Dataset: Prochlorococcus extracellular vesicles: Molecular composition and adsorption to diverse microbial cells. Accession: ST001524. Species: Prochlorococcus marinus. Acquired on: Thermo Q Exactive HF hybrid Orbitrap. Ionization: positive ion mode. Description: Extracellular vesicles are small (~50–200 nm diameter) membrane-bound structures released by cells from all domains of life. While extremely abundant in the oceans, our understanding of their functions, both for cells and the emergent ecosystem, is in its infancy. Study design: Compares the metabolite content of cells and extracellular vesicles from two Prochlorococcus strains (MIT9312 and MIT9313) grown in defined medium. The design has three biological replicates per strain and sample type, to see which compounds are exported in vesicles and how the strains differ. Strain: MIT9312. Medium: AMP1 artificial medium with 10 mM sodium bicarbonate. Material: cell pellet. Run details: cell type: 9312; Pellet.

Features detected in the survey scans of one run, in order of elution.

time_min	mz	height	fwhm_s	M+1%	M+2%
12.13	456.170	8.4e4	5	-	-
12.13	273.148	7.0e4	15	-	-
12.13	337.053	6.6e4	15	-	-
12.13	396.056	6.5e4	17	-	-
12.13	187.098	6.0e4	82	-	-
12.15	233.038	4.7e5	21	-	-
12.15	236.073	1.1e5	13	-	-
12.15	231.083	9.0e4	7	-	-
12.15	402.061	7.4e4	5	-	-
12.15	235.036	6.4e4	9	-	-
12.16	472.090	5.3e5	6	36	24
12.16	641.112	1.9e5	4	-	-
12.16	619.143	1.7e5	4	-	-
12.16	357.026	1.6e5	11	-	-
12.16	308.040	9.9e4	15	-	-
12.16	494.072	9.7e4	5	-	-
12.16	143.120	7.0e4	102	-	-
12.18	450.121	1.9e5	6	-	-
12.18	291.029	8.2e4	5	-	-
12.18	208.133	6.2e4	77	-	-
12.18	321.079	5.8e4	4	-	-
12.20	325.049	5.5e5	9	19	13
12.20	249.108	5.2e5	12	-	-
12.20	434.188	2.5e5	10	-	-
12.20	305.064	2.4e5	10	-	-
12.20	319.045	1.7e5	8	-	-
12.20	366.064	1.4e5	8	39	-
12.20	627.096	1.2e5	6	-	-
12.20	605.128	1.1e5	6	-	-
12.20	388.045	7.7e4	18	-	-
12.20	122.097	6.0e4	12	-	-
12.20	150.077	6.0e4	116	-	-
12.21	306.130	1.7e5	12	-	-
12.21	202.071	6.0e4	11	-	-
12.23	458.074	3.5e5	9	45	33
12.23	304.069	3.3e5	10	-	-
12.23	591.112	1.5e5	8	47	-
12.23	613.079	1.3e5	7	57	64
12.23	203.114	9.8e4	10	-	-
12.23	474.052	8.8e4	6	-	-
12.23	480.057	8.3e4	10	-	-
12.23	498.130	7.8e4	7	-	-
12.23	746.119	6.6e4	4	-	-
12.23	101.116	6.1e4	115	-	-
12.23	121.076	5.9e4	621	-	-
12.25	177.051	4.4e5	12	-	-
12.25	444.059	4.2e5	8	38	27
12.25	219.023	4.0e5	15	-	-
12.25	278.047	3.4e5	15	-	-
12.25	254.045	3.3e5	11	-	-
12.25	178.009	2.1e5	12	-	-
12.25	228.991	1.8e5	11	-	-
12.25	256.078	1.8e5	11	-	-
12.25	436.105	1.7e5	8	-	-
12.25	196.017	1.5e5	59	-	-
12.25	220.101	1.2e5	12	-	-
12.25	343.011	1.1e5	15	-	-
12.25	228.028	1.0e5	12	-	-
12.25	313.031	9.4e4	8	-	-
12.25	213.018	9.3e4	12	-	-
12.25	333.016	6.7e4	8	-	-
12.25	414.048	6.5e4	8	-	-
12.25	274.013	5.8e4	12	-	-
12.26	311.034	6.3e5	8	-	-
12.26	88.040	4.5e5	10	-	-
12.26	218.077	2.3e5	11	-	-
12.26	422.089	2.0e5	7	21	-
12.26	221.041	1.7e5	13	-	-
12.26	305.029	1.6e5	8	-	-
12.26	352.048	1.6e5	10	36	29
12.26	577.097	1.5e5	7	38	-
12.26	272.018	1.4e5	13	-	-
12.26	157.061	1.0e5	8	-	-
12.26	466.040	8.3e4	9	-	-
12.26	600.067	8.1e4	6	-	-
12.26	175.071	7.3e4	8	-	-
12.26	460.037	7.1e4	6	-	-
12.26	323.002	6.9e4	6	-	-
12.26	245.186	6.6e4	13	-	-
12.26	327.010	5.8e4	4	-	-
12.28	599.064	1.3e5	7	-	-
12.28	215.051	9.0e4	11	-	-
12.28	296.057	8.0e4	17	-	-
12.28	179.049	7.2e4	8	-	-
12.28	321.002	6.6e4	7	-	-
12.29	486.117	1.7e5	8	43	-
12.29	322.037	1.6e5	14	31	-
12.29	270.018	1.0e5	11	-	-
12.29	280.045	8.7e4	15	-	-
12.29	165.077	7.3e4	4	-	-
12.29	167.154	6.3e4	115	-	-
12.29	601.065	6.2e4	6	-	-
12.31	116.071	5.3e5	11	-	-
12.31	214.059	2.8e5	9	-	-
12.31	133.097	1.6e5	9	-	-
12.31	384.038	8.6e4	13	-	-
12.31	294.025	8.3e4	15	-	-
12.31	321.066	5.9e4	4	-	-
12.31	217.989	5.9e4	17	-	-
12.33	331.110	5.0e5	8	21	12
